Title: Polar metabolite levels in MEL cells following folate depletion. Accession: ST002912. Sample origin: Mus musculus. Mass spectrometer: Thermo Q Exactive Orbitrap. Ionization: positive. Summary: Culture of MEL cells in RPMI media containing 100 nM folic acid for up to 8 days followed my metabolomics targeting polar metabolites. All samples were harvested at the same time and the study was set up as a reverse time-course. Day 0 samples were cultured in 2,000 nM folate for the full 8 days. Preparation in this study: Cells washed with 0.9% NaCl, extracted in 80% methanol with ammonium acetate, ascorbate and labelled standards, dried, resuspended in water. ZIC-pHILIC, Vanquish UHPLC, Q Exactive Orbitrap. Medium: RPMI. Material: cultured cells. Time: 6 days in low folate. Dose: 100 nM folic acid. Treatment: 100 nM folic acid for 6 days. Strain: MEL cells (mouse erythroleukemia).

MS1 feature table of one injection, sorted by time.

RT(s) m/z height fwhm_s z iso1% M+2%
666 567.931 1.8e5 14 - - -
666 436.342 1.8e5 525 1 33 -
666 693.011 1.6e5 11 - - -
666 935.030 1.3e5 11 - - -
666 816.028 1.2e5 9 - - -
666 126.999 1.1e5 16 - - -
666 347.166 1.1e5 11 - - -
666 948.457 1.0e5 16 - - -
666 507.697 9.3e4 13 - - -
666 563.960 8.8e4 11 - - -
666 349.197 7.7e4 14 - - -
666 419.106 7.6e4 31 - - -
666 254.175 7.4e4 13 - - -
666 356.243 6.4e4 136 - - -
666 241.059 6.3e4 11 - - -
666 337.171 6.3e4 11 - - -
666 383.217 6.0e4 11 - - -
666 438.378 5.7e4 101 - - -
666 293.991 5.7e4 7 - - -
666 112.967 5.3e4 18 - - -
667 359.084 2.4e5 9 - - -
667 533.999 9.5e4 16 - - -
667 344.085 6.3e4 13 - - -
667 508.317 5.8e4 15 - - -
667 410.025 5.8e4 14 - - -
669 276.195 6.4e5 227 - - -
669 239.139 4.9e5 216 - - -
669 423.117 4.9e5 10 1 17 -
669 194.084 3.5e5 51 - - -
669 244.190 2.0e5 362 - - -
669 912.003 1.6e5 11 - - -
669 212.084 9.5e4 16 - - -
669 611.976 9.3e4 16 - - -
669 344.206 9.2e4 58 - - -
669 761.586 8.1e4 25 - - -
669 198.112 7.6e4 195 - - -
669 207.998 7.3e4 16 - - -
669 128.071 6.9e4 51 - - -
669 316.284 6.6e4 227 - - -
669 277.179 5.7e4 21 - - -
669 268.103 5.6e4 15 - - -
671 228.195 7.5e5 317 - - -
671 567.061 2.8e5 14 - - -
671 279.159 2.4e5 261 - - -
671 286.079 2.3e5 15 - - -
671 97.029 1.9e5 16 - - -
671 441.110 1.8e5 13 - - -
671 948.707 1.2e5 16 - - -
671 97.027 9.8e4 21 - - -
671 176.037 7.1e4 9 - - -
671 74.060 5.7e4 156 - - -
672 328.019 1.6e5 12 - - -
673 195.977 6.6e5 14 - - -
673 589.044 4.3e5 16 - - -
673 372.544 3.3e5 15 2 26 -
673 178.950 2.1e5 16 - - -
673 247.093 2.0e5 30 - - -
673 364.171 1.8e5 13 - - -
673 214.180 1.7e5 253 - - -
673 426.991 8.8e4 15 - - -
673 274.014 6.2e4 16 - - -
673 170.117 6.1e4 152 - - -
673 210.061 5.8e4 14 - - -
673 290.269 5.8e4 187 - - -
675 226.055 9.2e4 21 - - -
675 227.175 6.8e4 186 - - -
675 366.096 6.2e4 12 - - -
675 184.133 5.4e4 162 - - -
677 319.160 7.5e4 13 - - -
678 319.113 2.3e5 16 1 16 -
678 285.199 8.9e4 103 - - -
678 103.955 7.5e4 188 - - -
678 358.233 6.4e4 94 - - -
678 590.047 6.4e4 12 - - -
678 205.118 5.5e4 12 - - -
679 350.155 2.0e5 12 - - -
679 538.083 7.1e4 12 - - -
680 364.065 1.8e5 12 - - -
680 200.164 1.6e5 371 - - -
680 305.097 1.6e5 12 - - -
680 320.073 1.2e5 12 - - -
680 303.047 1.2e5 24 - - -
680 437.133 1.1e5 22 - - -
680 256.175 8.4e4 229 - - -
680 252.993 8.0e4 10 - - -
680 284.053 6.9e4 15 - - -
680 173.056 5.7e4 14 - - -
680 259.238 5.5e4 95 - - -
682 267.062 1.6e5 10 - - -
684 289.114 2.0e5 16 - - -
685 207.005 5.0e5 12 - - -
685 430.098 1.1e5 10 - - -
685 175.144 9.2e4 19 - - -
686 521.066 1.0e5 8 - - -
687 177.050 3.5e5 14 - - -
687 98.984 1.6e5 16 - - -
687 306.094 1.6e5 14 - - -
687 222.108 1.3e5 12 - - -
687 333.058 1.2e5 20 1 6 -
687 134.045 9.9e4 21 - - -
687 298.992 7.9e4 12 - - -
687 260.052 6.9e4 13 - - -
687 237.196 6.6e4 185 - - -
687 543.049 5.8e4 9 - - -
687 230.175 5.6e4 35 - - -
688 449.077 1.7e5 13 1 19 -
688 428.275 9.0e4 210 - - -
688 453.084 6.3e4 10 - - -
689 484.276 7.6e5 16 1 22 4
689 277.103 5.9e5 11 1 11 -
689 404.025 3.8e5 15 1 9 -
689 334.035 3.7e5 13 - - -
689 140.995 2.9e5 14 - - -
689 204.027 1.9e5 14 - - -
689 208.982 1.7e5 14 - - -
689 199.032 1.3e5 14 - - -
689 397.096 8.6e4 14 - - -
689 252.144 7.9e4 29 - - -
689 305.000 7.3e4 13 - - -
689 230.964 6.3e4 16 - - -
689 370.073 6.3e4 13 - - -
689 362.119 5.9e4 12 - - -
689 318.058 5.7e4 9 - - -
689 364.136 5.3e4 46 - - -
692 206.152 1.4e5 21 - - -
692 351.068 1.1e5 14 - - -
694 164.128 1.0e5 47 - - -
695 262.139 1.4e5 13 - - -
696 291.082 2.1e5 12 1 12 -
696 206.113 1.4e5 37 - - -
696 285.069 9.5e4 8 - - -
696 188.176 7.5e4 56 - - -
696 230.139 6.8e4 220 - - -
696 200.128 6.3e4 171 - - -
696 238.180 6.0e4 145 - - -
696 131.118 6.0e4 54 - - -
698 263.087 6.9e5 10 1 11 -
698 313.064 9.0e4 9 - - -
699 290.146 6.9e5 12 1 11 -
699 149.023 5.1e5 598 - - -
699 154.044 3.0e5 535 - - -
699 194.117 2.9e5 498 - - -
699 336.140 2.6e5 12 1 12 -
699 330.073 2.0e5 36 1 11 -
699 399.144 1.7e5 28 - - -
699 142.948 1.2e5 30 - - -
699 360.140 7.5e4 13 - - -
699 128.953 7.3e4 23 - - -
699 153.051 5.9e4 58 - - -
699 304.161 5.5e4 14 - - -
701 433.113 2.5e5 12 1 16 -
701 645.131 8.3e4 16 - - -
701 112.050 8.0e4 16 - - -
702 434.097 6.4e4 11 - - -
703 257.153 1.4e5 55 - - -
703 340.080 1.2e5 21 - - -
706 112.050 1.4e5 19 - - -
708 388.030 2.8e5 15 1 9 -
708 746.098 2.4e5 33 1 19 -
708 489.979 1.7e5 8 - - -
708 505.943 1.3e5 13 - - -
708 506.993 8.6e4 15 - - -
708 520.100 7.5e4 13 - - -
708 449.986 7.5e4 11 - - -
708 308.108 6.4e4 7 - - -
708 511.946 6.0e4 15 1 20 -
708 429.068 5.5e4 12 - - -
709 290.098 2.3e5 18 1 12 -
710 180.087 1.8e5 97 - - -
710 162.076 1.5e5 130 - - -
710 308.109 5.4e4 9 - - -
713 168.990 3.2e5 14 - - -
713 238.038 1.6e5 12 - - -
713 371.265 1.4e5 21 1 20 -
713 150.979 1.2e5 12 - - -
713 308.064 9.9e4 13 - - -
713 143.081 5.6e4 101 - - -
715 308.584 2.3e5 13 - - -
715 454.097 1.7e5 11 - - -
715 234.077 1.7e5 28 - - -
715 657.123 1.5e5 14 - - -
715 651.111 1.4e5 14 - - -
715 619.165 1.3e5 12 - - -
715 638.144 1.3e5 12 - - -
715 259.092 1.2e5 13 - - -
715 484.116 1.0e5 14 1 13 -
715 669.078 1.0e5 16 - - -
715 250.051 9.1e4 14 - - -
715 89.107 8.5e4 44 - - -
715 326.056 6.8e4 10 - - -
715 129.139 6.6e4 26 - - -
716 308.082 2.2e5 15 - - -
717 590.089 4.3e5 16 - - -
719 298.187 6.9e4 9 - - -
722 465.981 2.0e5 13 1 14 -
722 591.092 7.8e4 14 - - -
722 556.137 6.8e4 12 - - -
722 83.060 5.6e4 151 - - -
723 263.087 7.1e5 13 1 8 -
723 284.196 5.8e5 195 - - -
